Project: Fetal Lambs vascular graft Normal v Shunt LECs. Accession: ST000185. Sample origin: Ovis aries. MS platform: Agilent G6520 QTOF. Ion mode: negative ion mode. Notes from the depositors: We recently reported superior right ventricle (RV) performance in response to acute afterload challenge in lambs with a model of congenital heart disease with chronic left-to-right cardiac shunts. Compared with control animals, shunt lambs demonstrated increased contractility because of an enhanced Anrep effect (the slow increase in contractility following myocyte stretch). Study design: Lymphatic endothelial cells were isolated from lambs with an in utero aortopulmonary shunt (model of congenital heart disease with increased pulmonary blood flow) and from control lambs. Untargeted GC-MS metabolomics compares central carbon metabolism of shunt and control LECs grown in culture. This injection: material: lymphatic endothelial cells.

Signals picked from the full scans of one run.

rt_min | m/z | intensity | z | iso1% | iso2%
20.63 | 192.883 | 1.6e3 | - | - | -
20.63 | 176.046 | 1.2e3 | - | - | -
20.63 | 424.837 | 9.0e2 | - | - | -
20.63 | 176.983 | 8.3e2 | - | - | -
20.63 | 311.167 | 8.2e2 | - | - | -
20.65 | 473.846 | 1.4e3 | - | - | -
20.65 | 286.911 | 1.0e3 | - | - | -
20.65 | 291.199 | 9.6e2 | - | - | -
20.65 | 319.229 | 8.4e2 | - | - | -
20.65 | 129.090 | 8.3e2 | - | - | -
20.65 | 233.926 | 8.3e2 | - | - | -
20.66 | 372.870 | 8.2e2 | - | - | -
20.68 | 156.949 | 1.6e3 | - | - | -
20.68 | 278.941 | 1.1e3 | - | - | -
20.68 | 536.808 | 9.2e2 | - | - | -
20.70 | 223.020 | 1.1e3 | - | - | -
20.70 | 293.889 | 1.1e3 | - | - | -
20.70 | 422.844 | 8.3e2 | - | - | -
20.73 | 280.942 | 9.4e2 | - | - | -
20.75 | 176.044 | 1.2e3 | - | - | -
20.76 | 410.856 | 1.5e3 | - | - | -
20.76 | 205.016 | 8.8e2 | - | - | -
20.78 | 252.903 | 1.3e3 | - | - | -
20.78 | 223.024 | 9.8e2 | - | - | -
20.78 | 176.930 | 9.5e2 | - | - | -
20.78 | 406.864 | 9.1e2 | - | - | -
20.81 | 138.940 | 8.6e2 | - | - | -
20.83 | 192.881 | 1.5e3 | - | - | -
20.83 | 338.984 | 1.0e3 | - | - | -
20.83 | 265.032 | 9.8e2 | - | - | -
20.83 | 218.923 | 9.2e2 | - | - | -
20.88 | 250.016 | 8.2e2 | - | - | -
20.90 | 138.022 | 8.6e2 | - | - | -
20.90 | 458.827 | 8.1e2 | - | - | -
20.91 | 406.545 | 9.8e2 | - | - | -
20.91 | 323.010 | 8.9e2 | - | - | -
20.91 | 305.217 | 8.6e2 | - | - | -
20.93 | 115.075 | 9.3e2 | - | - | -
20.95 | 302.988 | 8.6e2 | - | - | -
20.96 | 445.258 | 8.4e2 | - | - | -
20.96 | 311.171 | 8.4e2 | - | - | -
20.98 | 325.185 | 1.3e3 | - | - | -
20.98 | 158.922 | 1.2e3 | - | - | -
20.98 | 549.946 | 1.0e3 | - | - | -
20.98 | 209.004 | 8.8e2 | - | - | -
20.98 | 218.925 | 8.1e2 | - | - | -
21.00 | 457.828 | 1.3e3 | - | - | -
21.00 | 442.016 | 1.0e3 | - | - | -
21.00 | 547.945 | 9.0e2 | - | - | -
21.01 | 378.988 | 9.2e2 | - | - | -
21.03 | 518.851 | 1.3e3 | - | - | -
21.03 | 256.898 | 1.2e3 | - | - | -
21.03 | 338.893 | 1.1e3 | - | - | -
21.03 | 243.966 | 1.0e3 | - | - | -
21.03 | 587.966 | 8.1e2 | - | - | -
21.05 | 223.021 | 1.5e3 | - | - | -
21.06 | 196.878 | 1.4e3 | - | - | -
21.06 | 191.012 | 1.1e3 | - | - | -
21.06 | 448.002 | 1.0e3 | - | - | -
21.06 | 161.003 | 9.1e2 | - | - | -
21.06 | 243.970 | 8.8e2 | - | - | -
21.08 | 171.137 | 1.2e3 | - | - | -
21.08 | 462.896 | 9.1e2 | - | - | -
21.08 | 284.267 | 8.1e2 | - | - | -
21.10 | 354.851 | 1.1e3 | - | - | -
21.10 | 552.819 | 8.8e2 | - | - | -
21.10 | 378.992 | 8.7e2 | - | - | -
21.10 | 594.775 | 8.5e2 | - | - | -
21.10 | 265.148 | 8.2e2 | - | - | -
21.10 | 227.202 | 8.1e2 | - | - | -
21.11 | 209.007 | 8.7e2 | - | - | -
21.13 | 115.076 | 9.0e2 | - | - | -
21.13 | 233.044 | 8.1e2 | - | - | -
21.15 | 256.236 | 1.5e3 | - | - | -
21.15 | 410.854 | 1.4e3 | - | - | -
21.15 | 300.996 | 1.2e3 | - | - | -
21.20 | 248.970 | 1.6e3 | - | - | -
21.20 | 280.236 | 8.8e2 | - | - | -
21.21 | 434.877 | 1.1e3 | - | - | -
21.23 | 422.848 | 8.5e2 | - | - | -
21.23 | 418.876 | 8.0e2 | - | - | -
21.25 | 223.025 | 1.3e3 | - | - | -
21.25 | 406.859 | 1.1e3 | - | - | -
21.25 | 518.855 | 1.1e3 | - | - | -
21.26 | 186.974 | 1.3e3 | - | - | -
21.26 | 294.889 | 1.0e3 | - | - | -
21.26 | 533.814 | 8.4e2 | - | - | -
21.26 | 318.897 | 8.3e2 | - | - | -
21.28 | 338.893 | 1.2e3 | - | - | -
21.28 | 208.069 | 1.0e3 | - | - | -
21.28 | 115.075 | 9.1e2 | - | - | -
21.28 | 406.866 | 8.8e2 | - | - | -
21.28 | 354.851 | 8.8e2 | - | - | -
21.28 | 305.213 | 8.3e2 | - | - | -
21.30 | 209.005 | 9.9e2 | - | - | -
21.31 | 199.170 | 9.6e2 | - | - | -
21.31 | 581.362 | 8.7e2 | - | - | -
21.33 | 807.990 | 1.5e3 | - | - | -
21.33 | 265.037 | 1.0e3 | - | - | -
21.33 | 198.872 | 8.1e2 | - | - | -
21.35 | 171.139 | 1.4e3 | - | - | -
21.35 | 448.880 | 8.2e2 | - | - | -
21.35 | 280.940 | 8.0e2 | - | - | -
21.38 | 691.975 | 1.3e3 | - | - | -
21.38 | 300.992 | 1.1e3 | - | - | -
21.38 | 191.016 | 1.0e3 | - | - | -
21.40 | 218.926 | 8.4e2 | - | - | -
21.41 | 311.169 | 1.1e3 | - | - | -
21.43 | 218.921 | 1.2e3 | - | - | -
21.43 | 198.954 | 8.6e2 | - | - | -
21.43 | 158.918 | 8.0e2 | - | - | -
21.45 | 234.921 | 1.1e3 | - | - | -
21.45 | 430.838 | 8.9e2 | - | - | -
21.45 | 350.844 | 8.4e2 | - | - | -
21.46 | 248.970 | 1.3e3 | - | - | -
21.46 | 138.940 | 8.8e2 | - | - | -
21.46 | 460.899 | 8.7e2 | - | - | -
21.48 | 866.007 | 9.2e2 | - | - | -
21.50 | 274.883 | 1.3e3 | - | - | -
21.51 | 196.882 | 1.4e3 | - | - | -
21.51 | 222.027 | 1.1e3 | - | - | -
21.51 | 176.928 | 1.0e3 | - | - | -
21.51 | 199.169 | 9.5e2 | - | - | -
21.51 | 280.234 | 8.1e2 | - | - | -
21.53 | 956.973 | 1.3e3 | - | - | -
21.53 | 172.830 | 8.5e2 | - | - | -
21.55 | 406.868 | 8.5e2 | - | - | -
21.56 | 280.942 | 9.9e2 | - | - | -
21.56 | 250.018 | 8.4e2 | - | - | -
21.58 | 191.012 | 9.7e2 | - | - | -
21.58 | 98.952 | 9.3e2 | - | - | -
21.60 | 408.860 | 1.4e3 | - | - | -
21.61 | 216.924 | 1.4e3 | - | - | -
21.61 | 396.218 | 1.0e3 | - | - | -
21.61 | 293.888 | 1.0e3 | - | - | -
21.65 | 500.847 | 1.3e3 | - | - | -
21.65 | 196.886 | 1.2e3 | - | - | -
21.65 | 358.876 | 1.1e3 | - | - | -
21.65 | 416.869 | 8.8e2 | - | - | -
21.65 | 115.076 | 8.5e2 | - | - | -
21.66 | 448.883 | 8.3e2 | - | - | -
21.68 | 536.806 | 1.4e3 | - | - | -
21.68 | 264.034 | 1.2e3 | - | - | -
21.68 | 430.834 | 9.9e2 | - | - | -
21.70 | 257.922 | 1.0e3 | - | - | -
21.71 | 498.874 | 9.4e2 | - | - | -
21.73 | 171.138 | 1.2e3 | - | - | -
21.73 | 462.900 | 8.4e2 | - | - | -
21.75 | 463.990 | 1.1e3 | - | - | -
21.75 | 594.774 | 1.0e3 | - | - | -
21.76 | 457.833 | 1.1e3 | - | - | -
21.76 | 424.843 | 8.8e2 | - | - | -
21.76 | 581.946 | 8.5e2 | - | - | -
21.76 | 455.837 | 8.2e2 | - | - | -
21.78 | 193.027 | 1.4e3 | - | - | -
21.78 | 300.997 | 1.1e3 | - | - | -
21.78 | 577.816 | 9.7e2 | - | - | -
21.78 | 177.041 | 8.3e2 | - | - | -
21.80 | 197.038 | 1.5e3 | - | - | -
21.80 | 408.861 | 1.3e3 | - | - | -
21.80 | 234.920 | 1.1e3 | - | - | -
21.80 | 458.833 | 1.0e3 | - | - | -
21.80 | 429.244 | 8.0e2 | - | - | -
21.81 | 176.927 | 1.2e3 | - | - | -
21.81 | 198.956 | 1.1e3 | - | - | -
21.81 | 158.920 | 8.3e2 | - | - | -
21.83 | 434.869 | 9.2e2 | - | - | -
21.85 | 257.922 | 1.2e3 | - | - | -
21.85 | 199.167 | 8.7e2 | - | - | -
21.85 | 250.018 | 8.7e2 | - | - | -
21.88 | 434.876 | 1.2e3 | - | - | -
21.88 | 460.896 | 8.7e2 | - | - | -
21.88 | 415.871 | 8.6e2 | - | - | -
21.90 | 656.795 | 9.1e2 | 1 | 52 | -
21.90 | 161.001 | 8.7e2 | - | - | -
21.90 | 280.237 | 8.6e2 | - | - | -
21.91 | 170.832 | 9.7e2 | - | - | -
21.91 | 253.027 | 9.1e2 | - | - | -
21.93 | 410.853 | 1.3e3 | - | - | -
21.95 | 176.930 | 1.0e3 | - | - | -
21.96 | 656.783 | 9.8e2 | - | - | -
21.96 | 458.833 | 8.4e2 | - | - | -
21.96 | 198.873 | 8.0e2 | - | - | -
21.98 | 196.881 | 1.3e3 | - | - | -
21.98 | 300.995 | 1.1e3 | - | - | -
22.00 | 243.967 | 8.9e2 | - | - | -
22.03 | 594.773 | 1.3e3 | - | - | -
22.03 | 248.969 | 1.3e3 | - | - | -
22.03 | 579.811 | 1.1e3 | - | - | -
22.03 | 259.921 | 1.1e3 | - | - | -
22.03 | 533.811 | 1.0e3 | - | - | -
22.05 | 956.974 | 1.5e3 | - | - | -
22.05 | 264.035 | 1.3e3 | - | - | -
22.08 | 186.975 | 1.1e3 | - | - | -
22.08 | 1176.234 | 1.0e3 | - | - | -
22.08 | 302.987 | 9.9e2 | - | - | -
22.08 | 577.812 | 9.6e2 | - | - | -
22.08 | 233.925 | 8.8e2 | - | - | -
22.08 | 638.782 | 8.2e2 | - | - | -
22.10 | 278.943 | 1.4e3 | - | - | -
22.10 | 439.871 | 9.2e2 | - | - | -
22.11 | 264.029 | 1.1e3 | - | - | -
22.11 | 199.169 | 8.4e2 | - | - | -
22.11 | 406.867 | 8.3e2 | - | - | -
22.11 | 455.840 | 8.1e2 | - | - | -
22.13 | 439.865 | 9.3e2 | - | - | -
22.13 | 997.012 | 8.4e2 | - | - | -
22.15 | 410.858 | 1.3e3 | - | - | -
22.16 | 161.004 | 9.7e2 | - | - | -
22.16 | 422.852 | 8.3e2 | - | - | -
22.18 | 222.024 | 1.3e3 | - | - | -
22.18 | 462.906 | 8.1e2 | - | - | -
22.20 | 166.024 | 1.1e3 | - | - | -
22.20 | 251.017 | 9.0e2 | - | - | -
22.20 | 338.972 | 8.6e2 | - | - | -
22.21 | 500.847 | 1.4e3 | - | - | -
22.21 | 455.832 | 9.3e2 | - | - | -
22.23 | 214.916 | 8.4e2 | - | - | -
22.25 | 186.972 | 1.2e3 | - | - | -
22.25 | 311.169 | 9.7e2 | - | - | -
22.26 | 252.904 | 1.1e3 | - | - | -
22.30 | 443.255 | 9.4e2 | - | - | -
22.30 | 250.019 | 9.1e2 | - | - | -
22.31 | 254.905 | 1.5e3 | - | - | -
22.31 | 138.939 | 1.0e3 | - | - | -
22.33 | 196.881 | 1.2e3 | - | - | -
22.33 | 171.137 | 1.2e3 | - | - | -
22.35 | 256.897 | 1.2e3 | - | - | -
22.35 | 122.031 | 1.1e3 | - | - | -
22.35 | 191.013 | 9.0e2 | - | - | -
22.35 | 498.873 | 8.0e2 | - | - | -
22.36 | 594.778 | 9.5e2 | - | - | -
22.38 | 98.954 | 9.1e2 | - | - | -
22.41 | 222.028 | 1.2e3 | - | - | -
22.41 | 325.186 | 9.5e2 | - | - | -
22.41 | 227.201 | 9.5e2 | - | - | -
22.43 | 233.924 | 1.2e3 | - | - | -
22.43 | 866.004 | 9.5e2 | - | - | -
22.45 | 248.970 | 1.3e3 | - | - | -
22.45 | 517.850 | 1.0e3 | - | - | -
22.45 | 233.044 | 8.9e2 | - | - | -
22.46 | 276.945 | 1.6e3 | - | - | -
22.46 | 257.924 | 1.1e3 | - | - | -
22.46 | 233.040 | 9.7e2 | - | - | -
22.48 | 218.927 | 1.1e3 | - | - | -
22.48 | 220.921 | 8.2e2 | - | - | -
22.48 | 458.903 | 8.0e2 | - | - | -
22.50 | 218.924 | 1.2e3 | - | - | -
22.50 | 209.004 | 1.1e3 | - | - | -
22.50 | 197.038 | 1.1e3 | - | - | -
22.50 | 264.031 | 9.7e2 | - | - | -
22.51 | 265.033 | 1.4e3 | - | - | -
22.51 | 807.985 | 1.3e3 | - | - | -
22.51 | 253.025 | 1.2e3 | - | - | -
22.51 | 234.919 | 1.1e3 | - | - | -
22.55 | 455.835 | 8.8e2 | - | - | -
22.55 | 477.835 | 8.6e2 | - | - | -
22.58 | 253.030 | 1.0e3 | - | - | -
22.58 | 210.918 | 9.5e2 | - | - | -
22.58 | 220.925 | 8.6e2 | - | - | -
22.60 | 176.929 | 1.4e3 | - | - | -
22.60 | 457.830 | 1.3e3 | - | - | -
22.60 | 257.921 | 1.2e3 | - | - | -
22.60 | 354.851 | 1.0e3 | - | - | -
22.60 | 284.267 | 8.3e2 | - | - | -
22.60 | 176.978 | 8.2e2 | - | - | -
22.61 | 196.883 | 1.2e3 | - | - | -
22.61 | 254.952 | 8.1e2 | - | - | -
22.63 | 264.033 | 1.1e3 | - | - | -
22.63 | 305.216 | 1.0e3 | - | - | -
22.65 | 294.889 | 1.3e3 | - | - | -
22.65 | 198.955 | 1.0e3 | - | - | -
22.66 | 161.004 | 9.3e2 | - | - | -
22.68 | 250.017 | 8.7e2 | - | - | -
22.68 | 280.235 | 8.5e2 | - | - | -
22.70 | 434.877 | 1.2e3 | - | - | -
22.70 | 252.906 | 1.1e3 | - | - | -
22.71 | 193.030 | 1.5e3 | - | - | -
22.73 | 166.022 | 9.8e2 | - | - | -
22.73 | 247.058 | 8.1e2 | - | - | -
22.75 | 300.996 | 1.3e3 | - | - | -
22.76 | 780.027 | 1.6e3 | - | - | -
22.76 | 138.938 | 1.0e3 | - | - | -
22.76 | 413.847 | 8.2e2 | - | - | -
22.78 | 234.921 | 1.5e3 | - | - | -
22.78 | 265.036 | 1.2e3 | - | - | -
22.78 | 243.971 | 9.2e2 | - | - | -
22.78 | 496.879 | 8.6e2 | - | - | -
22.78 | 441.869 | 8.3e2 | - | - | -
22.78 | 260.917 | 8.1e2 | - | - | -
22.80 | 462.904 | 9.0e2 | - | - | -
22.81 | 432.893 | 9.2e2 | - | - | -
22.83 | 416.873 | 1.0e3 | - | - | -
22.83 | 415.867 | 9.8e2 | - | - | -
22.86 | 552.818 | 1.4e3 | - | - | -
22.86 | 294.888 | 1.2e3 | - | - | -
22.86 | 280.937 | 1.0e3 | - | - | -
22.86 | 253.028 | 9.6e2 | - | - | -
22.86 | 254.954 | 9.1e2 | - | - | -
22.86 | 134.973 | 8.6e2 | - | - | -
22.88 | 171.138 | 1.3e3 | - | - | -
22.88 | 199.170 | 1.2e3 | - | - | -
22.88 | 205.017 | 1.0e3 | - | - | -
22.90 | 439.870 | 1.2e3 | - | - | -
22.90 | 197.039 | 1.1e3 | - | - | -
22.90 | 430.835 | 1.0e3 | - | - | -
22.93 | 176.044 | 1.4e3 | - | - | -
22.93 | 257.925 | 1.1e3 | - | - | -
22.95 | 205.012 | 1.0e3 | - | - | -
22.95 | 222.029 | 9.9e2 | - | - | -
22.96 | 192.993 | 1.6e3 | - | - | -
22.96 | 274.880 | 1.5e3 | - | - | -
22.96 | 222.026 | 1.3e3 | - | - | -
22.96 | 256.900 | 1.1e3 | - | - | -
22.96 | 259.922 | 8.9e2 | - | - | -
22.96 | 424.840 | 8.4e2 | - | - | -
22.98 | 176.978 | 8.1e2 | - | - | -
22.98 | 305.217 | 8.0e2 | - | - | -
23.00 | 233.922 | 1.2e3 | - | - | -
23.00 | 198.956 | 9.7e2 | - | - | -
23.00 | 208.068 | 9.4e2 | - | - | -
23.00 | 520.843 | 8.2e2 | - | - | -
23.01 | 265.032 | 1.6e3 | - | - | -
23.01 | 439.873 | 1.0e3 | - | - | -
23.01 | 233.046 | 1.0e3 | - | - | -
23.01 | 168.834 | 9.7e2 | - | - | -
23.01 | 166.024 | 9.4e2 | - | - | -
23.03 | 499.844 | 9.4e2 | - | - | -
23.03 | 354.849 | 8.9e2 | - | - | -
23.03 | 280.942 | 8.7e2 | - | - | -
23.05 | 457.834 | 1.3e3 | - | - | -
23.05 | 350.843 | 1.1e3 | - | - | -
23.08 | 656.787 | 9.4e2 | 1 | 68 | -
23.10 | 441.868 | 9.2e2 | - | - | -
23.11 | 257.924 | 1.4e3 | - | - | -
23.13 | 196.880 | 1.7e3 | - | - | -
23.13 | 259.919 | 1.0e3 | - | - | -
23.13 | 442.855 | 9.2e2 | - | - | -
23.15 | 172.829 | 8.6e2 | - | - | -
23.16 | 250.020 | 1.2e3 | - | - | -
23.16 | 354.854 | 9.4e2 | - | - | -
23.18 | 443.257 | 9.6e2 | - | - | -
23.18 | 198.957 | 9.4e2 | - | - | -
23.18 | 372.872 | 8.0e2 | - | - | -
23.21 | 380.901 | 9.3e2 | - | - | -
23.21 | 191.008 | 8.4e2 | - | - | -
23.23 | 280.941 | 9.7e2 | - | - | -
23.23 | 442.862 | 9.6e2 | - | - | -
23.23 | 432.907 | 9.1e2 | - | - | -
23.23 | 243.967 | 8.3e2 | - | - | -
23.25 | 430.837 | 1.1e3 | - | - | -
23.25 | 203.013 | 8.7e2 | - | - | -
23.26 | 519.849 | 1.1e3 | - | - | -
23.26 | 499.852 | 8.2e2 | - | - | -
23.28 | 458.901 | 8.5e2 | - | - | -
23.30 | 234.920 | 1.3e3 | - | - | -
23.30 | 214.914 | 9.3e2 | - | - | -
23.30 | 138.940 | 8.6e2 | - | - | -
23.31 | 274.881 | 1.6e3 | - | - | -
23.31 | 300.991 | 1.2e3 | - | - | -
23.31 | 580.813 | 9.6e2 | - | - | -
23.31 | 207.133 | 8.2e2 | - | - | -
23.35 | 256.897 | 1.2e3 | - | - | -
23.35 | 291.200 | 9.4e2 | - | - | -
23.35 | 163.006 | 8.3e2 | - | - | -
23.36 | 594.774 | 1.3e3 | - | - | -
23.36 | 396.212 | 9.2e2 | - | - | -
23.36 | 254.954 | 8.3e2 | - | - | -
23.40 | 457.826 | 1.4e3 | - | - | -
23.40 | 98.952 | 1.1e3 | - | - | -
23.40 | 253.025 | 9.8e2 | - | - | -
23.40 | 166.020 | 9.0e2 | - | - | -
23.41 | 209.005 | 1.1e3 | - | - | -
23.41 | 416.858 | 1.0e3 | - | - | -
23.41 | 220.922 | 9.9e2 | - | - | -
23.41 | 353.856 | 8.9e2 | - | - | -
23.41 | 477.838 | 8.8e2 | - | - | -
23.45 | 458.829 | 1.2e3 | - | - | -
23.46 | 552.817 | 1.4e3 | 1 | 43 | -
23.46 | 158.918 | 1.2e3 | - | - | -
23.48 | 252.904 | 1.3e3 | - | - | -
23.48 | 380.905 | 1.0e3 | - | - | -
23.48 | 172.830 | 9.1e2 | - | - | -
23.48 | 227.201 | 8.7e2 | - | - | -
23.50 | 248.970 | 1.1e3 | - | - | -
23.50 | 439.869 | 1.1e3 | - | - | -
23.50 | 214.916 | 8.4e2 | - | - | -
23.50 | 448.881 | 8.0e2 | - | - | -
23.51 | 192.883 | 1.5e3 | - | - | -
23.51 | 233.925 | 1.3e3 | - | - | -
23.51 | 638.781 | 1.3e3 | - | - | -
23.51 | 205.013 | 1.1e3 | - | - | -
23.51 | 163.003 | 9.3e2 | - | - | -
23.53 | 233.043 | 9.9e2 | - | - | -
23.53 | 432.901 | 9.3e2 | - | - | -
23.53 | 199.170 | 9.2e2 | - | - | -
23.55 | 256.899 | 1.1e3 | - | - | -
23.55 | 325.183 | 9.9e2 | - | - | -
23.55 | 311.900 | 8.1e2 | - | - | -
23.55 | 499.854 | 8.0e2 | - | - | -
